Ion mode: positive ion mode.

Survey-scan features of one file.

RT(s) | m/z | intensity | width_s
1097 | 488.757 | 5.7e1 | 6
1097 | 444.761 | 4.5e1 | 7
1098 | 147.933 | 6.4e1 | 6
1098 | 407.758 | 4.6e1 | 3
1099 | 300.875 | 7.4e1 | 4
1099 | 263.868 | 4.3e1 | 6
1099 | 147.940 | 7.2e1 | 11
1099 | 485.744 | 5.2e1 | 7
1101 | 384.843 | 1.1e2 | 23
1101 | 403.745 | 4.9e1 | 3
1101 | 377.844 | 4.9e1 | 19
1102 | 145.929 | 4.6e1 | 6
1102 | 345.810 | 4.2e1 | 4
1102 | 380.843 | 1.3e2 | 29
1102 | 388.843 | 4.6e1 | 3
1103 | 297.081 | 4.2e1 | 14
1104 | 182.975 | 2.0e2 | 24
1104 | 186.984 | 8.6e1 | 2
1104 | 491.745 | 4.7e1 | 18
1105 | 385.844 | 8.5e1 | 37
1105 | 137.965 | 5.3e1 | 38
1105 | 388.848 | 5.2e1 | 11
1105 | 493.747 | 4.1e1 | 11
1105 | 405.749 | 5.1e1 | 6
1106 | 202.127 | 4.6e1 | 16
1107 | 345.815 | 5.3e1 | 4
1107 | 403.750 | 5.0e1 | 11
1107 | 489.752 | 7.1e1 | 13
1107 | 343.813 | 5.6e1 | 10
1108 | 383.842 | 1.1e2 | 40
1108 | 384.841 | 1.1e2 | 22
1108 | 341.814 | 6.2e1 | 26
1108 | 297.086 | 5.0e1 | 5
1108 | 382.843 | 1.2e2 | 47
1108 | 487.747 | 6.2e1 | 10
1108 | 142.991 | 5.3e1 | 10
1109 | 138.974 | 4.7e1 | 6
1109 | 340.814 | 4.4e1 | 19
1111 | 298.864 | 4.9e1 | 7
1111 | 345.811 | 4.7e1 | 5
1111 | 488.748 | 5.0e1 | 8
1111 | 405.753 | 4.7e1 | 11
1112 | 381.842 | 6.8e1 | 6
1112 | 490.752 | 4.3e1 | 6
1112 | 339.820 | 5.8e1 | 11
1114 | 149.936 | 5.6e1 | 9
1114 | 263.869 | 4.3e1 | 6
1115 | 487.749 | 5.7e1 | 12
1115 | 491.754 | 5.1e1 | 5
1115 | 388.843 | 5.1e1 | 9
1115 | 287.892 | 4.4e1 | 5
1116 | 386.842 | 6.7e1 | 20
1116 | 378.844 | 5.2e1 | 16
1116 | 202.128 | 4.7e1 | 54
1117 | 488.743 | 4.5e1 | 8
1117 | 490.749 | 4.4e1 | 6
1119 | 149.937 | 5.0e1 | 4
1119 | 488.753 | 4.2e1 | 5
1120 | 297.084 | 5.9e1 | 8
1120 | 341.814 | 5.5e1 | 6
1120 | 287.883 | 4.4e1 | 6
1120 | 491.756 | 5.5e1 | 8
1120 | 300.870 | 4.1e1 | 3
1121 | 342.818 | 5.0e1 | 16
1123 | 383.842 | 8.2e1 | 11
1123 | 149.934 | 4.4e1 | 6
1123 | 341.819 | 6.1e1 | 20
1123 | 385.845 | 5.5e1 | 5
1123 | 489.754 | 5.2e1 | 3
1123 | 116.955 | 5.2e1 | 27
1123 | 125.966 | 4.7e1 | 24
1124 | 377.841 | 4.4e1 | 5
1125 | 139.965 | 8.0e1 | 30
1125 | 378.838 | 4.2e1 | 3
1125 | 297.087 | 6.7e1 | 8
1127 | 161.972 | 4.3e1 | 22
1128 | 147.944 | 7.3e1 | 5
1129 | 380.846 | 6.5e1 | 5
1130 | 182.968 | 1.5e2 | 14
1130 | 343.815 | 5.7e1 | 32
1131 | 383.847 | 6.6e1 | 5
1131 | 491.751 | 4.6e1 | 8
1132 | 385.841 | 4.8e1 | 9
1132 | 379.842 | 4.1e1 | 14
1132 | 140.954 | 5.5e1 | 28
1133 | 489.744 | 4.6e1 | 8
1133 | 344.816 | 4.4e1 | 41
1135 | 342.814 | 5.8e1 | 8
1136 | 281.054 | 6.3e1 | 36
1136 | 380.843 | 7.5e1 | 20
1137 | 487.750 | 4.3e1 | 9
1139 | 339.818 | 5.2e1 | 23
1139 | 386.839 | 5.5e1 | 6
1140 | 384.844 | 7.0e1 | 30
1140 | 149.940 | 4.7e1 | 4
1141 | 341.816 | 6.2e1 | 17
1142 | 383.844 | 6.0e1 | 18
1142 | 342.816 | 4.4e1 | 8
1143 | 297.084 | 7.3e1 | 18
1143 | 149.935 | 4.3e1 | 11
1143 | 125.967 | 5.4e1 | 29
1143 | 144.968 | 4.3e1 | 8
1144 | 223.069 | 4.3e1 | 3
1147 | 147.944 | 7.4e1 | 7
1147 | 344.814 | 4.5e1 | 21
1150 | 345.819 | 4.7e1 | 9
1151 | 297.081 | 7.4e1 | 9
1151 | 140.956 | 4.7e1 | 9
1151 | 182.967 | 1.4e2 | 9
1152 | 382.846 | 6.5e1 | 5
1153 | 159.967 | 6.1e1 | 25
1154 | 385.837 | 4.1e1 | 5
1156 | 182.965 | 1.3e2 | 7
1156 | 281.056 | 5.8e1 | 7
1156 | 140.953 | 4.7e1 | 5
1157 | 342.815 | 4.7e1 | 8
1158 | 147.947 | 8.0e1 | 5
1158 | 343.811 | 5.0e1 | 8
1158 | 223.065 | 4.9e1 | 15
1159 | 380.842 | 5.8e1 | 11
1159 | 386.843 | 4.9e1 | 13
1161 | 384.839 | 5.0e1 | 6
1161 | 339.820 | 4.5e1 | 6
1164 | 117.936 | 4.1e1 | 26
1164 | 130.971 | 4.1e1 | 7
1165 | 380.852 | 4.6e1 | 4
